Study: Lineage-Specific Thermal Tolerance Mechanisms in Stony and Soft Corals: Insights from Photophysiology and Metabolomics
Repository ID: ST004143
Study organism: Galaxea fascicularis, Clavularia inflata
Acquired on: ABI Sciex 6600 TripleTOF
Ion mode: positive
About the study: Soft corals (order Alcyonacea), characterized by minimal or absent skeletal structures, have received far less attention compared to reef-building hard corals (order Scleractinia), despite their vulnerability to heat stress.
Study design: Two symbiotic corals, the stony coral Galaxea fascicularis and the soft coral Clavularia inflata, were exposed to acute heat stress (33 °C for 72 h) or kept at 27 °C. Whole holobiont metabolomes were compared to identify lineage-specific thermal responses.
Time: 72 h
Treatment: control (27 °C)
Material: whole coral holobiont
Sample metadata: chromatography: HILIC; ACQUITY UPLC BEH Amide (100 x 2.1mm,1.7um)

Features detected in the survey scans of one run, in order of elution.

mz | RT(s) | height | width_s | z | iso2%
114.055 | 42 | 2.8e6 | 8 | - | -
721.544 | 42 | 2.6e6 | 5 | - | -
799.413 | 42 | 2.2e6 | 5 | - | -
319.150 | 43 | 1.0e7 | 8 | - | -
703.223 | 43 | 9.4e6 | 14 | 1 | -
410.233 | 43 | 8.3e6 | 8 | - | -
558.488 | 43 | 5.2e6 | 6 | - | -
563.205 | 43 | 4.5e6 | 9 | - | -
936.372 | 43 | 3.4e6 | 13 | - | -
709.294 | 43 | 3.1e6 | 9 | - | -
577.220 | 43 | 2.5e6 | 13 | - | -
501.297 | 43 | 2.0e6 | 9 | - | -
173.082 | 43 | 1.8e6 | 7 | - | -
193.024 | 43 | 9.0e6 | 4 | - | -
239.066 | 43 | 4.9e6 | 4 | - | -
86.024 | 43 | 3.7e6 | 8 | - | -
385.179 | 43 | 3.3e6 | 7 | - | -
828.270 | 43 | 2.5e6 | 11 | - | -
915.361 | 43 | 2.0e6 | 15 | - | -
758.289 | 43 | 2.0e6 | 7 | - | -
579.179 | 43 | 1.7e6 | 3 | - | -
145.061 | 44 | 9.9e6 | 3 | - | -
737.288 | 44 | 4.2e6 | 5 | - | -
165.114 | 44 | 2.1e6 | 7 | - | -
418.124 | 44 | 1.9e6 | 7 | - | -
723.273 | 45 | 5.9e6 | 5 | - | -
433.182 | 45 | 4.6e6 | 10 | - | -
111.055 | 45 | 3.2e6 | 9 | - | -
374.363 | 45 | 3.2e6 | 7 | - | -
174.103 | 45 | 2.7e6 | 7 | - | -
125.107 | 45 | 1.7e6 | 8 | - | -
303.119 | 45 | 1.1e7 | 7 | 1 | -
300.290 | 45 | 4.2e6 | 5 | - | -
313.122 | 45 | 3.0e6 | 6 | - | -
572.438 | 45 | 2.9e6 | 3 | - | -
591.408 | 45 | 2.9e6 | 7 | - | -
187.098 | 45 | 2.4e6 | 6 | - | -
87.092 | 45 | 2.3e6 | 3 | - | -
225.051 | 45 | 2.1e6 | 3 | - | -
176.118 | 45 | 2.1e6 | 9 | - | -
681.260 | 45 | 1.9e6 | 3 | - | -
673.234 | 45 | 1.8e6 | 7 | - | -
123.067 | 45 | 1.7e6 | 6 | - | -
151.098 | 45 | 1.5e6 | 4 | - | -
257.077 | 46 | 7.4e6 | 4 | - | -
564.160 | 46 | 1.6e6 | 5 | - | -
598.224 | 46 | 6.9e6 | 7 | 1 | -
608.256 | 46 | 6.1e6 | 3 | - | -
612.240 | 46 | 6.0e6 | 4 | 1 | -
826.307 | 46 | 3.9e6 | 13 | - | -
718.241 | 46 | 3.3e6 | 13 | 1 | -
812.295 | 46 | 2.6e6 | 13 | - | -
404.280 | 46 | 2.0e6 | 3 | - | -
227.103 | 46 | 1.7e6 | 5 | - | -
394.161 | 47 | 1.2e7 | 5 | - | -
386.399 | 47 | 8.3e6 | 5 | 1 | -
346.332 | 47 | 4.3e6 | 5 | - | -
644.495 | 47 | 4.1e6 | 5 | - | -
405.150 | 47 | 4.1e6 | 4 | - | -
284.124 | 47 | 2.2e6 | 3 | - | -
189.114 | 47 | 2.1e6 | 5 | - | -
347.278 | 47 | 2.0e6 | 3 | - | -
121.076 | 47 | 1.9e6 | 3 | - | -
840.560 | 47 | 1.9e6 | 3 | - | -
400.415 | 48 | 4.4e6 | 6 | - | -
599.369 | 48 | 2.4e6 | 6 | - | -
370.368 | 48 | 2.0e6 | 5 | - | -
538.374 | 48 | 6.5e6 | 4 | - | -
817.486 | 48 | 5.1e6 | 5 | 1 | -
819.501 | 48 | 4.8e6 | 4 | 1 | -
438.358 | 48 | 4.3e6 | 6 | - | -
616.465 | 48 | 4.2e6 | 3 | - | -
772.533 | 48 | 2.8e6 | 4 | - | -
199.148 | 48 | 1.9e6 | 5 | - | -
385.274 | 48 | 1.8e6 | 3 | - | -
183.117 | 48 | 1.6e6 | 6 | - | -
145.101 | 48 | 1.5e6 | 7 | - | -
494.384 | 49 | 8.0e6 | 4 | 1 | -
688.521 | 49 | 7.7e6 | 3 | - | -
175.148 | 49 | 2.3e6 | 7 | - | -
157.101 | 49 | 2.1e6 | 6 | - | -
617.459 | 49 | 2.1e6 | 3 | - | -
299.107 | 49 | 2.1e6 | 4 | - | -
611.467 | 50 | 1.5e7 | 3 | 1 | -
791.471 | 50 | 9.2e6 | 3 | 1 | -
660.490 | 50 | 7.5e6 | 3 | 1 | -
259.206 | 50 | 7.3e6 | 3 | - | -
337.274 | 50 | 7.2e6 | 3 | - | -
257.190 | 50 | 7.0e6 | 3 | - | -
793.485 | 50 | 6.8e6 | 3 | 1 | -
589.425 | 50 | 6.6e6 | 3 | - | -
399.121 | 50 | 6.5e6 | 2 | - | -
241.195 | 50 | 5.8e6 | 4 | - | -
591.440 | 50 | 4.4e6 | 3 | - | -
161.132 | 50 | 4.3e6 | 5 | - | -
239.179 | 50 | 4.2e6 | 3 | - | -
313.274 | 50 | 4.1e6 | 3 | - | -
613.482 | 50 | 3.8e6 | 3 | - | -
353.269 | 50 | 3.7e6 | 3 | - | -
137.060 | 50 | 2.6e6 | 7 | - | -
795.500 | 50 | 2.1e6 | 3 | - | -
452.240 | 50 | 2.1e6 | 3 | - | -
245.113 | 50 | 1.6e6 | 7 | - | -
732.546 | 50 | 9.1e6 | 2 | - | -
301.216 | 50 | 8.7e6 | 5 | - | -
319.227 | 50 | 7.2e6 | 5 | - | -
415.156 | 50 | 2.3e6 | 3 | - | -
283.206 | 50 | 2.1e6 | 7 | - | -
305.211 | 51 | 1.5e7 | 3 | 1 | -
160.097 | 51 | 5.6e6 | 4 | - | -
277.216 | 51 | 4.1e6 | 4 | - | -
409.331 | 51 | 4.0e6 | 4 | - | -
254.129 | 51 | 3.0e6 | 12 | - | -
723.486 | 51 | 3.0e6 | 3 | - | -
357.129 | 51 | 2.8e6 | 4 | - | -
587.229 | 51 | 2.5e6 | 3 | - | -
400.144 | 51 | 2.1e6 | 3 | - | -
501.173 | 51 | 1.8e6 | 3 | - | -
321.108 | 51 | 1.5e6 | 7 | - | -
161.096 | 51 | 1.3e6 | 7 | - | -
312.119 | 52 | 1.4e7 | 3 | - | -
333.166 | 52 | 8.7e6 | 3 | - | -
294.243 | 52 | 7.8e6 | 51 | - | -
98.984 | 52 | 7.6e6 | 5 | - | -
284.088 | 52 | 7.1e6 | 3 | - | -
704.515 | 52 | 6.8e6 | 3 | - | -
375.290 | 52 | 5.3e6 | 5 | - | -
469.194 | 52 | 4.4e6 | 6 | - | -
751.267 | 52 | 3.3e6 | 4 | - | -
193.061 | 52 | 2.5e6 | 3 | - | -
357.279 | 52 | 2.4e6 | 5 | - | -
405.277 | 52 | 1.5e7 | 5 | 1 | -
359.295 | 52 | 9.9e6 | 5 | 1 | -
155.010 | 52 | 7.6e6 | 5 | - | -
422.303 | 52 | 6.1e6 | 5 | 1 | -
776.573 | 52 | 5.6e6 | 3 | - | -
279.232 | 52 | 3.3e6 | 5 | - | -
331.299 | 52 | 3.0e6 | 4 | - | -
615.405 | 52 | 2.8e6 | 5 | - | -
268.300 | 52 | 2.8e6 | 4 | - | -
349.310 | 52 | 2.3e6 | 5 | - | -
487.157 | 52 | 1.7e6 | 10 | - | -
427.258 | 52 | 1.7e6 | 3 | - | -
533.199 | 52 | 1.2e6 | 7 | - | -
393.300 | 53 | 8.9e6 | 5 | 1 | -
397.295 | 53 | 6.6e6 | 4 | - | -
362.327 | 53 | 5.6e6 | 7 | 1 | -
319.304 | 53 | 4.4e6 | 10 | - | -
597.394 | 53 | 2.7e6 | 3 | - | -
417.297 | 53 | 2.3e6 | 3 | - | -
307.227 | 53 | 2.2e6 | 5 | - | -
330.170 | 53 | 2.1e6 | 3 | - | -
733.430 | 53 | 1.7e6 | 3 | - | -
496.265 | 53 | 1.5e6 | 10 | - | -
256.264 | 53 | 1.5e6 | 7 | - | -
251.066 | 53 | 1.4e6 | 3 | - | -
175.112 | 53 | 1.3e6 | 5 | - | -
298.103 | 54 | 1.5e7 | 5 | 1 | -
363.289 | 54 | 6.8e6 | 5 | - | -
748.542 | 54 | 4.7e6 | 3 | 1 | -
340.114 | 54 | 4.6e6 | 3 | - | -
273.108 | 54 | 3.7e6 | 5 | - | -
322.103 | 54 | 3.6e6 | 3 | - | -
179.143 | 54 | 3.4e6 | 7 | - | -
818.504 | 54 | 2.6e6 | 4 | - | -
515.188 | 54 | 2.5e6 | 10 | - | -
631.436 | 54 | 2.3e6 | 3 | - | -
444.161 | 54 | 2.2e6 | 5 | - | -
195.138 | 54 | 1.4e6 | 5 | - | -
343.113 | 54 | 1.4e6 | 5 | - | -
291.195 | 54 | 1.3e6 | 6 | - | -
386.128 | 54 | 1.2e6 | 5 | - | -
347.258 | 54 | 6.8e6 | 7 | 1 | -
249.185 | 54 | 4.5e6 | 5 | - | -
820.599 | 54 | 4.0e6 | 3 | - | -
295.238 | 54 | 3.0e6 | 3 | - | -
605.420 | 54 | 2.9e6 | 7 | - | -
181.122 | 54 | 2.2e6 | 9 | - | -
231.174 | 54 | 2.1e6 | 4 | - | -
614.256 | 54 | 1.5e6 | 3 | - | -
276.281 | 54 | 1.4e6 | 5 | - | -
163.112 | 54 | 1.3e6 | 5 | - | -
637.236 | 54 | 1.1e6 | 3 | - | -
189.087 | 55 | 5.1e6 | 5 | - | -
225.087 | 55 | 5.1e6 | 4 | - | -
179.045 | 55 | 4.5e6 | 4 | - | -
588.412 | 55 | 3.2e6 | 4 | - | -
329.248 | 55 | 3.0e6 | 7 | - | -
165.030 | 55 | 2.7e6 | 6 | - | -
423.326 | 55 | 2.5e6 | 3 | - | -
411.190 | 55 | 2.4e6 | 7 | - | -
266.114 | 55 | 2.4e6 | 3 | - | -
405.261 | 55 | 2.1e6 | 3 | - | -
473.177 | 55 | 2.0e6 | 8 | - | -
379.285 | 55 | 1.6e6 | 5 | - | -
316.103 | 55 | 1.4e6 | 3 | - | -
293.211 | 56 | 4.7e6 | 6 | - | -
251.201 | 56 | 2.6e6 | 6 | - | -
301.139 | 56 | 1.5e6 | 3 | - | -
956.556 | 56 | 1.2e6 | 5 | - | -
293.284 | 56 | 1.1e6 | 3 | - | -
331.263 | 56 | 1.3e7 | 6 | 1 | -
369.264 | 56 | 6.6e6 | 5 | 1 | -
321.279 | 56 | 4.5e6 | 6 | - | -
574.432 | 56 | 3.7e6 | 10 | 1 | -
303.268 | 56 | 3.6e6 | 6 | - | -
792.567 | 56 | 3.2e6 | 4 | 1 | -
371.109 | 56 | 1.7e6 | 7 | - | -
972.567 | 56 | 1.6e6 | 10 | - | -
596.413 | 56 | 1.5e6 | 4 | - | -
631.341 | 56 | 1.2e6 | 3 | - | -
207.124 | 56 | 1.1e6 | 9 | - | -
403.284 | 57 | 4.2e6 | 9 | 1 | -
456.198 | 57 | 2.6e6 | 4 | - | -
600.241 | 57 | 1.8e6 | 4 | - | -
544.387 | 57 | 1.4e6 | 4 | - | -
311.237 | 57 | 1.4e6 | 8 | - | -
542.198 | 57 | 1.3e6 | 6 | - | -
283.011 | 58 | 1.2e7 | 5 | - | -
281.013 | 58 | 1.2e7 | 5 | - | -
430.183 | 58 | 9.0e6 | 3 | 1 | -
344.145 | 58 | 6.3e6 | 6 | - | -
97.040 | 58 | 4.5e6 | 5 | - | -
640.440 | 58 | 2.0e6 | 3 | - | -
864.625 | 58 | 1.7e6 | 4 | - | -
784.295 | 58 | 1.7e6 | 5 | - | -
373.274 | 58 | 1.5e6 | 10 | - | -
366.166 | 58 | 1.2e6 | 5 | - | -
551.373 | 58 | 1.2e6 | 5 | - | -
946.553 | 58 | 1.1e6 | 8 | - | -
850.610 | 58 | 1.5e7 | 5 | 1 | 14
434.322 | 58 | 1.0e7 | 5 | 2 | -
317.134 | 58 | 8.2e6 | 6 | 1 | -
429.203 | 58 | 5.9e6 | 5 | - | -
425.808 | 58 | 4.6e6 | 4 | 2 | -
464.239 | 58 | 4.5e6 | 8 | 1 | -
261.108 | 58 | 4.2e6 | 5 | - | -
428.365 | 58 | 3.1e6 | 3 | - | -
569.385 | 58 | 2.8e6 | 14 | - | -
618.458 | 58 | 1.9e6 | 3 | - | -
304.123 | 58 | 1.5e6 | 6 | - | -
582.364 | 58 | 1.5e6 | 7 | - | -
243.098 | 58 | 1.5e6 | 5 | - | -
363.049 | 58 | 1.4e6 | 3 | - | -
361.051 | 58 | 1.4e6 | 3 | - | -
292.129 | 58 | 1.4e6 | 6 | - | -
550.253 | 58 | 1.3e6 | 13 | - | -
355.248 | 59 | 1.1e7 | 5 | 1 | -
321.243 | 59 | 7.5e6 | 9 | 1 | -
429.373 | 59 | 6.1e6 | 4 | 1 | -
452.239 | 59 | 5.9e6 | 5 | 1 | -
228.087 | 59 | 3.5e6 | 5 | - | -
417.202 | 59 | 3.0e6 | 5 | - | -
561.417 | 59 | 2.2e6 | 3 | - | -
174.987 | 59 | 1.9e6 | 8 | - | -
176.984 | 59 | 1.7e6 | 8 | - | -
626.424 | 59 | 1.7e6 | 3 | - | -
305.134 | 59 | 1.6e6 | 5 | - | -
205.123 | 59 | 1.4e6 | 4 | - | -
553.255 | 59 | 1.3e6 | 3 | - | -
168.066 | 60 | 1.6e7 | 5 | 1 | -
612.409 | 60 | 1.5e7 | 4 | 1 | -
590.427 | 60 | 1.5e7 | 4 | 1 | -
126.055 | 60 | 1.4e7 | 5 | - | -
100.076 | 60 | 5.1e6 | 7 | - | -
353.269 | 60 | 4.5e6 | 7 | 1 | -
257.124 | 60 | 4.4e6 | 6 | - | -
108.045 | 60 | 2.9e6 | 4 | - | -
171.076 | 60 | 2.7e6 | 7 | - | -
235.092 | 60 | 2.6e6 | 5 | - | -
560.416 | 60 | 2.1e6 | 10 | - | -
836.594 | 60 | 1.9e6 | 4 | - | -
210.076 | 60 | 1.8e6 | 3 | - | -
239.060 | 60 | 1.6e6 | 5 | - | -
413.119 | 60 | 1.3e6 | 5 | - | -
237.064 | 60 | 5.1e6 | 6 | - | -
219.098 | 60 | 4.8e6 | 6 | - | -
338.135 | 60 | 4.7e6 | 7 | - | -
281.124 | 60 | 2.2e6 | 5 | - | -
498.172 | 60 | 2.2e6 | 6 | - | -
227.103 | 60 | 2.1e6 | 9 | - | -
463.342 | 60 | 2.0e6 | 4 | - | -
204.100 | 60 | 1.7e6 | 5 | - | -
456.335 | 61 | 1.2e7 | 6 | 2 | -
245.113 | 61 | 3.3e6 | 6 | - | -
374.390 | 61 | 1.2e6 | 8 | - | -
894.636 | 62 | 9.7e6 | 5 | 1 | 13
447.822 | 62 | 3.8e6 | 5 | - | -
79.021 | 62 | 3.3e6 | 5 | - | -
659.246 | 62 | 1.3e6 | 3 | - | -
438.358 | 62 | 8.2e6 | 3 | 1 | -
137.071 | 62 | 6.8e6 | 18 | - | -
339.253 | 62 | 6.2e6 | 8 | 1 | -
289.103 | 62 | 6.0e6 | 6 | - | -
435.324 | 62 | 2.3e6 | 11 | - | -
528.183 | 62 | 1.9e6 | 9 | - | -
408.152 | 62 | 1.8e6 | 5 | - | -
813.297 | 62 | 1.2e6 | 5 | - | -
794.651 | 62 | 1.2e6 | 9 | - | -
546.400 | 63 | 1.3e7 | 11 | 1 | -
482.395 | 63 | 4.4e6 | 18 | - | -
253.145 | 63 | 3.4e6 | 28 | - | -
397.295 | 63 | 3.3e6 | 5 | - | -
304.263 | 63 | 2.5e6 | 5 | - | -
592.191 | 63 | 1.4e6 | 8 | - | -
84.064 | 63 | 1.2e6 | 4 | - | -
356.352 | 64 | 1.2e7 | 7 | 1 | -
317.211 | 64 | 1.1e7 | 11 | 1 | -
568.383 | 64 | 4.9e6 | 9 | - | -
449.327 | 64 | 2.2e6 | 4 | - | -
474.198 | 64 | 1.3e6 | 26 | - | -
734.557 | 64 | 1.1e6 | 9 | - | -
635.257 | 64 | 1.1e6 | 3 | - | -
351.217 | 64 | 1.2e7 | 5 | 1 | -
333.206 | 64 | 8.5e6 | 5 | 1 | -
315.196 | 64 | 8.0e6 | 6 | 1 | -
313.274 | 64 | 5.3e6 | 21 | 1 | -
455.385 | 64 | 3.3e6 | 18 | - | -
780.635 | 64 | 2.8e6 | 17 | 1 | -
485.356 | 64 | 2.5e6 | 4 | - | -
453.150 | 64 | 2.3e6 | 5 | - | -
373.199 | 64 | 2.0e6 | 5 | - | -
515.319 | 64 | 1.4e6 | 5 | - | -
360.375 | 64 | 1.3e6 | 4 | - | -
355.114 | 64 | 1.2e6 | 9 | - | -
618.582 | 64 | 1.2e6 | 13 | - | -
421.308 | 65 | 5.5e6 | 8 | - | -
938.663 | 65 | 4.4e6 | 5 | 1 | -
305.211 | 65 | 4.1e6 | 6 | - | -
784.630 | 65 | 2.8e6 | 13 | - | -
497.225 | 65 | 2.1e6 | 10 | - | -
296.124 | 65 | 1.5e6 | 3 | - | -
483.398 | 65 | 1.3e6 | 13 | - | -
572.505 | 65 | 1.3e6 | 5 | - | -
219.138 | 65 | 1.1e6 | 3 | - | -
264.218 | 66 | 1.5e7 | 7 | 1 | -
752.603 | 66 | 5.3e6 | 15 | - | -
469.835 | 66 | 5.3e6 | 5 | 2 | -
389.267 | 66 | 3.0e6 | 6 | - | -
806.614 | 66 | 1.7e6 | 20 | - | -
303.268 | 66 | 1.6e6 | 4 | - | -
452.350 | 66 | 1.5e6 | 6 | - | -
187.107 | 66 | 1.5e6 | 4 | - | -
438.224 | 66 | 1.5e6 | 5 | - | -
249.185 | 66 | 1.4e6 | 4 | - | -
302.220 | 66 | 1.3e6 | 3 | - | -
400.379 | 66 | 1.1e6 | 3 | - | -
185.133 | 66 | 1.1e6 | 7 | - | -
334.246 | 66 | 1.1e6 | 6 | - | -
261.221 | 66 | 1.1e6 | 4 | - | -
139.087 | 66 | 3.4e6 | 9 | - | -
430.191 | 66 | 2.8e6 | 13 | - | -
359.220 | 66 | 2.2e6 | 15 | - | -
126.103 | 66 | 1.9e6 | 57 | - | -
366.273 | 66 | 1.8e6 | 4 | - | -
321.279 | 66 | 1.5e6 | 5 | - | -
394.136 | 66 | 1.4e6 | 4 | - | -
134.081 | 66 | 1.4e6 | 7 | - | -
332.267 | 66 | 1.2e6 | 5 | - | -
203.129 | 66 | 1.1e6 | 11 | - | -
604.567 | 67 | 6.2e6 | 18 | 1 | -
586.556 | 67 | 4.0e6 | 16 | 1 | -
123.055 | 67 | 3.8e6 | 5 | - | -
471.340 | 67 | 2.5e6 | 4 | - | -
448.321 | 67 | 2.4e6 | 10 | - | -
413.155 | 67 | 2.4e6 | 11 | - | -
402.394 | 67 | 2.0e6 | 5 | - | -
451.256 | 67 | 1.6e6 | 6 | - | -
161.133 | 67 | 1.6e6 | 14 | - | -
465.346 | 67 | 1.4e6 | 5 | - | -
494.177 | 67 | 1.4e6 | 7 | - | -
155.010 | 68 | 1.4e7 | 9 | - | -
429.274 | 68 | 1.3e7 | 7 | 1 | -
438.335 | 68 | 6.9e6 | 6 | 1 | -
813.577 | 68 | 6.6e6 | 6 | 1 | -
275.201 | 68 | 5.6e6 | 9 | 1 | -
530.333 | 68 | 5.4e6 | 9 | 1 | -
493.280 | 68 | 5.3e6 | 9 | 1 | -
378.166 | 68 | 4.5e6 | 7 | - | -
451.330 | 68 | 4.5e6 | 7 | - | -
195.123 | 68 | 3.0e6 | 7 | - | -
799.562 | 68 | 2.5e6 | 5 | 1 | -
507.370 | 68 | 2.3e6 | 4 | 2 | -
481.201 | 68 | 2.2e6 | 60 | - | -
293.161 | 68 | 2.2e6 | 9 | - | -
450.335 | 68 | 2.1e6 | 7 | - | -
127.073 | 68 | 1.6e6 | 49 | - | -
345.242 | 68 | 1.6e6 | 6 | - | -
638.440 | 68 | 1.6e6 | 3 | - | -
450.187 | 68 | 1.5e6 | 9 | - | -
536.291 | 68 | 1.5e6 | 9 | - | -
175.087 | 68 | 1.3e6 | 11 | - | -
119.086 | 68 | 1.3e6 | 13 | - | -
161.096 | 68 | 1.2e6 | 5 | - | -
491.848 | 68 | 3.5e6 | 5 | - | -
495.296 | 68 | 2.8e6 | 7 | - | -
258.193 | 68 | 1.6e6 | 7 | - | -
572.540 | 68 | 1.4e6 | 11 | - | -
112.051 | 68 | 1.2e6 | 13 | - | -
260.209 | 68 | 1.1e6 | 8 | - | -
